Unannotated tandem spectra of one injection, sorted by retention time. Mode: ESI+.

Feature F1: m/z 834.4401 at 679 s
409.223, 999 / 349.201, 510
410.223, 256 / 350.205, 97
426.247, 71 / 331.188, 38
411.238, 34 / 233.115, 23

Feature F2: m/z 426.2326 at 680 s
233.118, 999 / 109.064, 650
331.190, 619 / 249.113, 511
313.179, 450 / 215.109, 399
175.073, 319 / 243.134, 309
175.112, 300 / 81.069, 294
285.184, 280 / 161.056, 268
295.167, 249 / 221.118, 192
234.123, 189 / 217.120, 188
193.120, 180 / 332.193, 165
187.115, 163 / 231.105, 160
203.108, 155 / 159.115, 150

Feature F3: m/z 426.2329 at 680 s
331.192, 999 / 233.118, 918
249.113, 873 / 313.178, 704
109.066, 693 / 175.076, 420
295.166, 387 / 221.116, 386
285.187, 335 / 215.108, 332
81.069, 319 / 175.103, 303
203.105, 290 / 161.059, 280
245.122, 265 / 217.119, 241
332.188, 220 / 127.112, 218
243.138, 218 / 227.106, 202
314.189, 202 / 193.123, 197

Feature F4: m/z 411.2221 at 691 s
175.075, 999 / 315.194, 798
177.128, 684 / 161.060, 477
159.120, 407 / 287.201, 393
107.084, 387 / 297.186, 368
135.116, 358 / 149.130, 350
347.224, 339 / 109.065, 314
81.068, 267 / 316.201, 264
161.132, 249 / 269.188, 248
187.109, 243 / 333.202, 239
93.070, 232 / 177.090, 229
133.105, 223 / 111.082, 219

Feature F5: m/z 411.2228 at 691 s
177.127, 999 / 315.195, 899
161.058, 736 / 175.075, 730
159.116, 530 / 109.064, 495
287.200, 468 / 107.086, 394
347.224, 360 / 297.182, 356
269.189, 350 / 147.078, 341
111.116, 290 / 81.070, 283
149.132, 274 / 233.115, 256
69.068, 256 / 121.066, 254
316.193, 251 / 187.109, 246
125.057, 240 / 109.099, 234

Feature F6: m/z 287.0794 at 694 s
167.033, 999 / 147.043, 539
168.038, 123 / 119.047, 92
148.047, 58 / 91.055, 49
123.044, 49 / 159.114, 44
165.055, 29 / 168.095, 28
137.015, 23

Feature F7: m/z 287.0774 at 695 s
167.033, 999 / 147.044, 526
168.037, 97 / 119.050, 91
148.050, 62 / 91.054, 46

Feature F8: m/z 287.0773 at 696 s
167.034, 999 / 147.044, 570
119.050, 102 / 168.036, 87
123.043, 50 / 148.047, 45
107.048, 25 / 91.055, 21

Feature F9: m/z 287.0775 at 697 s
167.034, 999 / 147.044, 566
119.049, 83 / 168.037, 80
148.047, 43 / 123.044, 37
91.054, 26

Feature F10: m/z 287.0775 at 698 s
167.034, 999 / 147.044, 528
119.049, 85 / 168.036, 78
148.049, 46 / 123.045, 26
91.055, 22 / 107.049, 20

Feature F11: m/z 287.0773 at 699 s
167.034, 999 / 147.044, 552
119.049, 87 / 168.037, 75
148.047, 49 / 123.044, 32
91.053, 23

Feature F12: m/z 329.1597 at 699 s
121.064, 999 / 293.150, 325
119.086, 230 / 185.097, 219
109.064, 214 / 145.098, 188
173.096, 187 / 105.073, 185
175.076, 184 / 93.071, 183
107.084, 180 / 81.070, 178
133.101, 161 / 121.101, 156
91.055, 148 / 135.082, 148
143.084, 144 / 163.075, 142
161.055, 139 / 109.096, 132
159.118, 131 / 169.099, 130

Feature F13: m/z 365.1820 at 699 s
293.153, 999 / 121.065, 706
175.077, 343 / 145.101, 277
294.158, 276 / 109.065, 229
93.071, 219 / 311.163, 210
265.158, 206 / 283.169, 190
191.106, 189 / 107.085, 168
187.114, 156 / 185.097, 154
173.095, 153 / 81.070, 145
201.095, 130 / 211.111, 120
133.101, 115 / 161.093, 114
203.104, 112 / 149.097, 108

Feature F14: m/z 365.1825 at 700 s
293.154, 999 / 121.066, 833
175.075, 365 / 311.165, 321
265.159, 313 / 283.168, 261
185.096, 241 / 173.097, 224
294.158, 216 / 201.090, 209
81.070, 201 / 191.105, 199
109.067, 183 / 159.118, 179
203.105, 174 / 95.085, 158
107.086, 149 / 161.100, 144
93.071, 139 / 145.101, 135
255.173, 135 / 147.079, 130

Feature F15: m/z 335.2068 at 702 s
107.085, 999 / 159.113, 384
95.086, 370 / 135.116, 356
109.100, 342 / 93.070, 327
81.070, 323 / 121.100, 269
133.102, 246 / 119.086, 243
105.070, 216 / 187.110, 215
147.114, 166 / 123.117, 163
109.063, 151 / 145.101, 150
67.055, 144 / 161.134, 144
131.085, 141 / 187.144, 132
197.131, 121 / 91.055, 120

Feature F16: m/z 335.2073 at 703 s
107.085, 999 / 109.101, 481
95.086, 463 / 81.070, 437
159.117, 407 / 93.069, 394
121.101, 367 / 135.115, 351
105.069, 295 / 133.101, 264
79.054, 252 / 147.116, 218
145.101, 215 / 149.129, 200
131.084, 192 / 119.084, 187
173.135, 186 / 108.090, 179
91.054, 176 / 123.116, 159
163.073, 136 / 161.134, 134

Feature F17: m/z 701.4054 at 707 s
333.206, 999 / 315.195, 201
334.209, 197 / 297.185, 152
351.216, 58 / 135.116, 46
316.200, 41 / 287.200, 40
269.189, 36 / 298.190, 29
335.214, 23

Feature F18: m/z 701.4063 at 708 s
333.206, 999 / 334.210, 201
315.195, 180 / 297.185, 112
351.217, 56 / 135.117, 39
316.199, 36 / 287.199, 35
298.188, 24 / 269.190, 22
335.215, 22

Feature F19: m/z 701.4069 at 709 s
333.206, 999 / 334.210, 222
315.195, 161 / 297.184, 102
351.217, 53 / 287.201, 33
316.199, 33 / 135.117, 27
269.191, 22 / 298.190, 21

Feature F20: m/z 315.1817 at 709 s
107.086, 999 / 159.116, 892
109.064, 471 / 81.070, 450
145.101, 372 / 119.087, 348
93.069, 302 / 105.070, 296
297.184, 294 / 131.085, 285
187.112, 280 / 147.115, 274
95.087, 265 / 269.188, 250
91.054, 230 / 109.101, 213
251.180, 205 / 279.171, 202
143.086, 201 / 147.081, 200
121.066, 190 / 157.103, 181

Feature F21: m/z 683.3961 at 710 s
333.204, 999 / 315.193, 359
297.183, 294 / 334.205, 255
135.117, 126 / 287.202, 72
173.128, 67 / 665.403, 66
269.194, 65 / 316.200, 64
107.087, 61 / 298.182, 60
279.180, 56 / 331.188, 54
593.370, 53 / 647.404, 51
133.105, 48 / 349.199, 44
217.118, 43 / 629.381, 43
201.129, 42 / 187.108, 40

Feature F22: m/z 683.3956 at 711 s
333.204, 999 / 297.185, 323
315.195, 299 / 334.212, 179
135.115, 108 / 269.186, 96
287.198, 82 / 316.199, 78
107.083, 70 / 665.394, 62
159.115, 60 / 399.249, 53
611.364, 52 / 175.074, 51
647.406, 51 / 629.380, 50
123.114, 48 / 298.185, 46
279.171, 43 / 189.126, 41
351.214, 37 / 251.174, 37

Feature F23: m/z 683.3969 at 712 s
333.206, 999 / 315.195, 316
334.209, 225 / 297.186, 197
135.116, 95 / 287.200, 87
298.193, 75 / 269.189, 73
351.216, 62 / 163.071, 57
159.114, 56 / 594.363, 56
349.199, 55 / 630.387, 55
665.404, 51 / 647.388, 51
611.378, 47 / 316.201, 47
109.064, 43 / 147.078, 43
255.147, 42 / 629.363, 41

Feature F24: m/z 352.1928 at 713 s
107.086, 999 / 159.117, 688
135.117, 652 / 187.112, 585
81.069, 566 / 93.069, 523
109.064, 445 / 121.102, 391
175.075, 335 / 109.100, 315
145.102, 315 / 95.086, 303
187.144, 279 / 201.123, 259
147.116, 253 / 105.071, 243
133.101, 239 / 269.190, 227
251.179, 209 / 131.087, 203
147.081, 202 / 161.130, 200

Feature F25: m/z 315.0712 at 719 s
300.061, 999 / 301.065, 232
168.005, 110 / 107.084, 91
109.066, 61 / 109.102, 61
187.141, 60 / 95.088, 57
105.070, 56 / 81.069, 54
147.117, 51 / 159.117, 48
197.133, 46 / 121.062, 46
201.125, 45 / 173.091, 44
129.072, 43 / 93.067, 41
187.110, 40 / 145.123, 39
169.106, 39 / 175.070, 38

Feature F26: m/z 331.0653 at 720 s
107.084, 999 / 316.058, 513
93.071, 509 / 135.116, 463
81.070, 424 / 159.116, 415
109.065, 364 / 95.086, 358
109.100, 358 / 105.069, 330
119.086, 290 / 187.113, 272
133.099, 248 / 131.084, 224
145.100, 204 / 147.117, 202
173.099, 190 / 147.079, 185
91.055, 183 / 121.103, 158
209.132, 151 / 269.183, 148

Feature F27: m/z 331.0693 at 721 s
107.086, 999 / 159.116, 446
135.116, 439 / 81.070, 397
316.057, 395 / 93.069, 353
109.100, 273 / 109.065, 259
121.100, 259 / 163.074, 238
119.086, 233 / 187.111, 211
187.142, 205 / 133.102, 193
105.070, 191 / 145.106, 191
95.085, 190 / 79.053, 189
135.078, 179 / 147.079, 172
175.073, 147 / 91.054, 141

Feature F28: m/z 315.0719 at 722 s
300.063, 999 / 301.066, 166
168.003, 39

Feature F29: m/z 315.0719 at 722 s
300.062, 999 / 301.066, 164
168.005, 39

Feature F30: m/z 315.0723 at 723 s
300.063, 999 / 301.067, 141
168.005, 41

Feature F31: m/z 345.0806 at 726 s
257.080, 999 / 167.035, 955
229.087, 902 / 163.039, 680
285.073, 352 / 107.048, 225
303.080, 147 / 168.036, 142
286.081, 141 / 258.090, 128
164.045, 100 / 230.094, 83
171.112, 66 / 209.043, 59
149.095, 58 / 215.100, 55
105.073, 53 / 119.049, 51
181.050, 51 / 81.068, 48
259.088, 48 / 109.065, 48

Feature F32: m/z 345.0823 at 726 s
167.034, 999 / 257.081, 942
229.085, 752 / 163.038, 446
285.077, 320 / 107.050, 165
258.083, 153 / 230.090, 137
303.089, 80 / 168.041, 66
209.043, 63 / 286.080, 54
164.041, 40 / 259.080, 37
181.046, 28 / 257.171, 26
145.107, 25 / 107.086, 24
119.046, 24 / 169.032, 22
231.085, 22 / 105.067, 22

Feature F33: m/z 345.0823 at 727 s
167.033, 999 / 257.080, 885
229.087, 790 / 163.039, 473
285.075, 296 / 107.050, 190
258.085, 157 / 230.090, 120
168.038, 85 / 303.086, 72
209.044, 59 / 286.079, 54
164.043, 41 / 119.048, 27

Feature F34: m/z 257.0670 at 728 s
229.087, 999 / 163.040, 500
230.093, 138 / 168.060, 107
164.059, 90 / 186.068, 82
169.062, 78 / 135.052, 65
121.028, 60 / 198.066, 58
211.099, 56 / 170.075, 50
214.087, 47 / 197.056, 44
227.070, 41 / 136.052, 40
215.077, 39

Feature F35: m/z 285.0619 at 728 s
229.086, 999 / 167.038, 547
163.038, 482 / 270.055, 195
147.038, 191 / 119.048, 187
242.060, 176 / 257.079, 147
230.086, 133 / 224.048, 117
164.043, 95 / 214.062, 84
211.185, 74 / 159.038, 73
91.050, 71 / 145.026, 70
211.072, 70 / 252.041, 60
168.027, 58 / 157.093, 55

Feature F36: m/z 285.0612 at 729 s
229.087, 999 / 163.039, 462
167.033, 414 / 147.044, 190
119.048, 159 / 257.079, 156
242.057, 146 / 230.089, 122
270.051, 121 / 271.061, 99
211.075, 83 / 145.031, 69
91.059, 48 / 168.040, 47
183.078, 46 / 197.060, 45
135.049, 44 / 200.059, 44
109.096, 43 / 123.043, 42
241.081, 42 / 214.065, 41

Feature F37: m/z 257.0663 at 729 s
229.086, 999 / 163.040, 717
230.086, 283 / 135.043, 248
107.092, 111 / 214.060, 103
198.070, 96 / 211.086, 85
186.069, 83 / 230.131, 66
187.072, 65 / 169.070, 61
108.054, 54 / 231.101, 51
117.070, 50 / 164.046, 50
158.074, 45

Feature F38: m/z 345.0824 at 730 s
167.034, 999 / 257.081, 860
229.086, 724 / 163.038, 441
285.075, 292 / 107.049, 156
258.084, 151 / 230.088, 112
168.038, 76 / 303.085, 70
209.045, 69 / 286.078, 50
164.042, 44 / 181.050, 32
135.043, 22 / 141.055, 22
119.050, 21

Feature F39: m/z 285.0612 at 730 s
229.087, 999 / 163.038, 653
167.036, 436 / 230.086, 276
257.077, 172 / 242.052, 134
270.045, 124 / 135.042, 110
147.042, 96 / 119.048, 85
201.101, 83 / 211.073, 78
121.049, 76 / 161.141, 76
168.049, 76 / 93.076, 75
186.073, 73 / 65.037, 68
147.117, 68 / 146.046, 64
240.954, 61 / 198.088, 60

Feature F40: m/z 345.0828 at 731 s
167.034, 999 / 257.081, 914
229.085, 784 / 163.039, 425
285.075, 299 / 107.049, 175
258.084, 149 / 230.090, 117
168.037, 92 / 303.086, 63
209.044, 58 / 286.079, 48
164.041, 38 / 119.049, 30
181.050, 26 / 141.056, 24

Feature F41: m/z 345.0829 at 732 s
167.034, 999 / 257.081, 941
229.086, 756 / 163.039, 480
285.077, 294 / 258.084, 167
107.049, 158 / 230.091, 108
168.037, 88 / 209.045, 77
303.086, 68 / 286.078, 54
164.042, 46 / 119.048, 26
181.048, 26 / 141.055, 25

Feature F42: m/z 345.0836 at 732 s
167.034, 999 / 257.080, 880
229.086, 681 / 163.039, 404
285.075, 280 / 258.083, 147
107.049, 135 / 230.089, 98
303.086, 82 / 168.038, 73
209.045, 60 / 286.079, 42
164.044, 29 / 181.050, 24

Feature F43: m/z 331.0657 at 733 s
316.055, 999 / 107.084, 444
135.115, 321 / 159.116, 307
121.101, 259 / 93.068, 251
145.100, 245 / 79.053, 240
105.072, 236 / 317.062, 222
119.085, 199 / 131.087, 178
81.070, 174 / 147.117, 173
183.120, 165 / 109.064, 154
187.152, 149 / 133.102, 144
187.110, 141 / 161.058, 137
157.105, 133 / 109.101, 132

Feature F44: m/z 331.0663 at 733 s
316.057, 999 / 107.086, 293
317.060, 184 / 93.068, 126
81.070, 122 / 145.103, 114
105.071, 106 / 135.118, 104
159.117, 100 / 79.056, 84
149.132, 84 / 147.077, 81
95.086, 79 / 131.084, 78
147.116, 61 / 91.054, 59
135.078, 56 / 109.104, 55
67.056, 53 / 121.101, 52
163.074, 48 / 95.047, 48

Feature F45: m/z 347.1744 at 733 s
167.034, 999 / 229.085, 770
257.081, 730 / 163.038, 594
230.090, 476 / 258.082, 441
285.077, 350 / 168.038, 299
107.049, 211 / 164.044, 158
286.075, 146 / 259.088, 85
209.044, 69 / 303.087, 65
93.070, 62 / 121.063, 61
109.066, 59 / 304.094, 54
119.055, 53 / 199.113, 49
181.048, 47 / 149.056, 44

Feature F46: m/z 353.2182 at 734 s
109.101, 999 / 127.111, 385
81.071, 284 / 163.072, 227
161.131, 213 / 109.064, 207
99.080, 203 / 191.105, 193
149.096, 180 / 189.129, 164
95.083, 153 / 105.069, 144
171.117, 125 / 271.202, 123
67.056, 122 / 175.075, 115
299.197, 113 / 121.066, 112
173.130, 112 / 219.130, 108
93.067, 107 / 207.136, 107

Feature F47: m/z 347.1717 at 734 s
167.035, 999 / 229.086, 841
257.081, 814 / 163.041, 573
258.085, 396 / 285.075, 311
168.038, 290 / 230.092, 283
164.044, 234 / 199.112, 168
107.050, 166 / 286.079, 155
121.062, 140 / 228.113, 123
209.047, 116 / 173.096, 115
131.084, 113 / 265.154, 106
81.069, 101 / 95.050, 100
161.060, 97 / 175.068, 95

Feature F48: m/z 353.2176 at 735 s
109.101, 999 / 127.112, 480
81.070, 336 / 99.080, 205
163.076, 197 / 189.129, 170
299.196, 168 / 95.084, 164
175.073, 157 / 107.085, 156
109.065, 148 / 105.069, 141
161.130, 139 / 191.106, 133
207.138, 118 / 85.064, 105
110.102, 102 / 137.132, 100
147.117, 95 / 67.055, 94
121.065, 92 / 231.138, 90

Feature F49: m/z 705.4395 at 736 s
317.209, 999 / 335.220, 520
353.234, 501 / 127.111, 491
318.215, 211 / 354.234, 158
336.230, 127 / 137.133, 117
299.205, 77 / 333.198, 75
128.114, 62 / 334.207, 44
289.225, 42 / 315.195, 36
109.103, 36 / 354.334, 35
335.360, 33 / 300.210, 31
351.213, 29 / 271.210, 28
253.188, 28 / 219.133, 27

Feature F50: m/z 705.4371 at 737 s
317.211, 999 / 127.112, 706
353.231, 665 / 335.221, 629
318.218, 283 / 336.224, 200
137.134, 152 / 354.231, 133
299.201, 126 / 333.207, 111
128.117, 80 / 289.214, 53
287.198, 45 / 334.207, 43
315.194, 39 / 109.097, 39
319.217, 37 / 300.210, 31
351.209, 29 / 273.244, 27
355.239, 25 / 337.253, 25

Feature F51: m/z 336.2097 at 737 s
109.101, 999 / 81.068, 491
105.073, 293 / 107.091, 293
127.112, 268 / 85.063, 253
163.074, 228 / 95.086, 223
189.126, 215 / 121.101, 210
109.064, 195 / 161.136, 192
163.108, 184 / 203.140, 178
145.104, 165 / 191.108, 159
159.116, 155 / 175.110, 153
131.082, 148 / 121.063, 140
201.128, 133 / 133.100, 130

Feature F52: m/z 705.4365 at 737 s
317.210, 999 / 335.221, 659
353.232, 526 / 127.112, 413
318.217, 259 / 137.132, 169
336.224, 134 / 333.205, 129
299.202, 114 / 354.234, 114
351.216, 77 / 334.200, 47
128.112, 42 / 109.102, 40
287.204, 40 / 291.228, 35
297.181, 33 / 290.211, 31
355.229, 30 / 181.083, 28
289.224, 27 / 315.200, 25

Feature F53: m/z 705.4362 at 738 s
317.211, 999 / 335.221, 668
127.112, 614 / 353.232, 599
318.212, 260 / 333.205, 203
336.223, 191 / 137.132, 165
354.233, 151 / 299.200, 141
351.217, 131 / 315.198, 81
352.221, 70 / 128.117, 63
109.102, 62 / 287.202, 59
334.208, 59 / 289.221, 56
297.181, 53 / 219.128, 52
351.269, 49 / 300.197, 47

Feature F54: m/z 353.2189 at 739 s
109.101, 999 / 81.070, 399
127.112, 332 / 109.065, 260
95.086, 244 / 99.080, 234
175.076, 229 / 189.126, 205
163.073, 179 / 299.202, 153
105.071, 152 / 161.131, 123
121.064, 122 / 93.072, 115
191.108, 113 / 207.135, 110
145.100, 109 / 107.085, 109
110.104, 108 / 67.054, 105
317.208, 104 / 149.095, 100

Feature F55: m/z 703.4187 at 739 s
317.212, 999 / 333.204, 908
335.220, 597 / 353.231, 543
351.219, 516 / 127.112, 434
334.210, 315 / 315.194, 293
297.184, 282 / 352.218, 221
318.213, 202 / 305.214, 183
287.202, 166 / 137.133, 154
299.193, 129 / 336.225, 106
354.231, 103 / 298.196, 91
135.111, 90 / 331.199, 77
109.099, 76 / 162.129, 76

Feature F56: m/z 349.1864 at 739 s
175.072, 999 / 109.065, 531
177.125, 447 / 159.116, 366
135.115, 348 / 81.070, 346
119.084, 302 / 107.084, 296
93.068, 271 / 95.084, 263
109.104, 254 / 161.057, 230
121.063, 222 / 176.077, 210
149.133, 200 / 205.120, 199
287.193, 199 / 147.078, 189
163.074, 177 / 187.111, 173
203.117, 171 / 169.098, 170

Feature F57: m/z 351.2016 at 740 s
109.101, 999 / 175.075, 846
127.113, 566 / 81.069, 483
109.063, 352 / 147.082, 250
107.085, 249 / 95.086, 233
159.114, 221 / 189.129, 221
177.128, 216 / 119.084, 212
163.073, 203 / 135.117, 197
105.070, 192 / 147.113, 187
99.079, 185 / 161.058, 179
299.196, 172 / 161.130, 166
131.084, 166 / 171.116, 164

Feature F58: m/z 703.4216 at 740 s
333.206, 999 / 351.211, 870
353.231, 653 / 317.211, 628
335.221, 596 / 315.191, 341
127.113, 336 / 334.206, 282
352.213, 219 / 318.210, 178
287.197, 167 / 305.214, 158
299.193, 150 / 349.197, 143
297.188, 130 / 288.209, 125
350.203, 108 / 269.189, 105
336.236, 99 / 175.072, 95
135.115, 94 / 205.124, 82

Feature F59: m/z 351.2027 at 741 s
175.075, 999 / 109.101, 911
81.069, 636 / 109.064, 593
159.117, 404 / 127.113, 361
163.073, 320 / 177.126, 319
147.082, 307 / 95.085, 299
99.081, 287 / 135.117, 275
107.085, 247 / 161.058, 246
93.070, 235 / 121.063, 226
147.117, 218 / 119.084, 209
69.068, 204 / 299.202, 195
133.101, 188 / 191.138, 183

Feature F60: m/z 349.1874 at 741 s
175.074, 999 / 109.064, 571
159.114, 386 / 161.057, 353
81.070, 328 / 177.131, 242
135.118, 217 / 215.106, 199
147.080, 179 / 107.087, 157
121.063, 151 / 233.116, 150
125.062, 146 / 105.071, 142
71.049, 141 / 147.113, 136
145.102, 135 / 231.135, 135
69.071, 133 / 217.122, 123
131.085, 121 / 163.071, 119

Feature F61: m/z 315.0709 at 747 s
300.063, 999 / 301.065, 202
299.054, 46 / 285.039, 41
272.064, 40

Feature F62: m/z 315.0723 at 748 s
300.062, 999 / 301.068, 155
285.041, 43 / 299.052, 43
272.070, 31 / 302.066, 25
257.043, 21

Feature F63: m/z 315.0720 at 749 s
300.063, 999 / 301.066, 158
285.039, 43 / 299.051, 37
302.069, 26

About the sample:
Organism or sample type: Eremophila exilifolia
Instrument: micrOTOF-Q II
Material: leaf extract
Phylogenetic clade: h
Setting: eremean
Dataset: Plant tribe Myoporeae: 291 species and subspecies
